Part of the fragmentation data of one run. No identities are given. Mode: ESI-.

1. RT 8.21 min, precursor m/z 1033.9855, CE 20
68.9953 16
112.9852 100
113.9893 2
191.0129 1
593.1068 1
1033.9893 4

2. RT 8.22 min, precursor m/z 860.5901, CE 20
88.0539 1
96.9587 2
122.9703 1
141.0169 10
164.1203 1
240.9624 2
265.7738 1
339.1973 1
358.1216 1
365.8531 5
388.3253 2
391.9699 2
419.1184 1
480.8700 1
497.9822 1
506.0797 1
510.1921 2
608.7458 1
614.9087 1
680.9445 1
686.9698 1
689.6228 2
709.7520 1
757.2175 1
778.5073 1
779.4394 1
854.9950 1
860.5906 100

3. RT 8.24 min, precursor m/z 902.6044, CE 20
65.8832 4
105.0592 2
154.2037 2
229.0467 3
275.2324 3
365.3421 2
411.3588 8
429.5092 2
453.9695 7
471.7167 4
512.0240 4
512.9824 3
556.3066 4
557.7207 3
559.8062 2
564.8137 6
576.9849 3
630.2733 2
656.9220 3
730.2173 5
738.5157 9
782.2402 5
820.5182 25
821.4861 4
821.5441 11
824.3553 2
830.1282 2
902.6031 100

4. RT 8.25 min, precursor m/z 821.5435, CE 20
65.0015 1
122.9673 2
146.1686 1
167.0123 1
176.9504 1
285.2204 1
335.3868 1
337.6982 2
349.8773 1
353.1742 1
354.3113 2
369.2348 1
369.3083 1
471.2414 1
484.9711 1
494.9720 1
531.8826 1
553.5806 1
571.6227 1
625.3716 1
656.5746 1
721.0645 1
739.5156 2
741.3928 2
801.5279 1
817.0284 1
818.8571 1
821.5445 100

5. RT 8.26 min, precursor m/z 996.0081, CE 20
99.0983 8
188.9345 16
276.8373 8
283.2280 16
352.8586 8
357.9297 64
369.9542 11
370.9527 14
379.9314 32
469.9424 74
556.6425 7
581.9564 100
593.9698 25
603.9586 33
604.7656 7
651.4738 12
667.4293 22
693.9657 22
727.9898 18
804.6888 7
805.9866 65
827.9844 7
845.9658 14
846.8857 12
929.9311 10
985.7531 7
990.3079 8
996.0025 8

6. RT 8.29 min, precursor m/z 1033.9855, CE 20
68.9961 11
112.9848 100
315.0652 1
679.9566 1
1003.5871 1
1033.9858 2

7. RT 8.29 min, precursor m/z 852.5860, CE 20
59.0144 1
112.9858 3
116.9726 2
128.0943 1
145.0237 2
350.8769 1
395.2467 1
401.4313 1
420.9773 1
456.4233 2
457.9539 1
467.3116 1
502.9343 2
521.6250 1
532.7993 1
570.2815 1
606.7584 1
621.1114 2
689.2396 2
690.8828 1
738.5058 2
770.5692 2
846.6532 1
852.5850 100

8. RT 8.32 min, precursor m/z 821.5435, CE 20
85.0057 5
101.0031 3
124.0909 2
141.0163 6
167.0077 2
189.1825 2
273.1557 6
327.3809 3
336.6920 4
338.9850 4
354.2720 5
386.9914 4
395.0171 3
401.7657 4
502.1866 4
524.7609 5
547.9128 4
651.9437 3
659.6055 2
706.2947 2
724.4932 3
752.3006 2
759.2396 2
768.3175 2
788.1063 2
801.5082 6
806.5136 6
821.5430 100

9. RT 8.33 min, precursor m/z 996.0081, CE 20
45.0363 10
96.1116 10
111.0038 9
143.9922 23
150.9921 14
151.0191 29
245.9124 8
357.9326 64
369.9538 10
379.9309 11
455.4293 10
461.4864 20
469.9437 66
581.9590 100
594.0294 8
603.9611 54
614.7918 14
619.2253 18
638.0705 9
689.9957 16
693.9717 22
694.9722 16
701.5146 11
789.9877 12
805.9843 62
866.8743 9
915.0186 9
935.5353 14

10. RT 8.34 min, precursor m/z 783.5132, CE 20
181.8795 4
182.9996 5
214.1251 2
255.2328 11
256.2360 6
281.2491 34
282.9945 3
305.8568 3
375.9281 8
395.0999 3
437.2670 5
497.0600 3
504.0962 4
535.4819 5
543.0593 5
622.4894 5
622.8795 3
677.0421 3
699.6249 4
701.5107 100
702.4764 3
702.5137 10
702.6607 2
702.9925 3
723.4177 3
730.3812 5
731.5438 3
783.5130 58

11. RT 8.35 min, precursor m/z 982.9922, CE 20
54.0807 3
61.9886 100
62.0709 3
108.1194 3
120.0447 5
122.9709 7
124.9751 3
126.0730 4
208.9599 14
418.7061 3
424.9653 7
428.6843 6
429.9370 6
442.4049 4
448.9781 3
470.9393 7
491.6825 8
613.0146 8
632.2551 3
667.9330 5
697.5485 5
725.9141 5
806.9824 8
807.9871 8
808.9917 42
860.9193 3
927.6438 3
982.9894 12

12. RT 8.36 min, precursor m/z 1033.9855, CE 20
68.9960 8
112.9857 100
210.8261 1
342.2945 1
404.1444 1
584.3544 1
603.9542 2
693.9830 1
825.7925 1
1010.2997 1
1033.9852 4

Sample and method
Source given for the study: Mesocricetus auratus
Acquired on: Agilent 6545 QTOF
Sample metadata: material: Brain; chromatography: Reversed phase; Agilent InfinityLab Poroshell 120 EC-C18 (100 x 3mm,2.7um)
Title: Advanced Lipidomics Using UHPLC-ESI-QTOF-MS/MS Reveals Novel Lipids in Hibernating Syrian Hamsters
Repository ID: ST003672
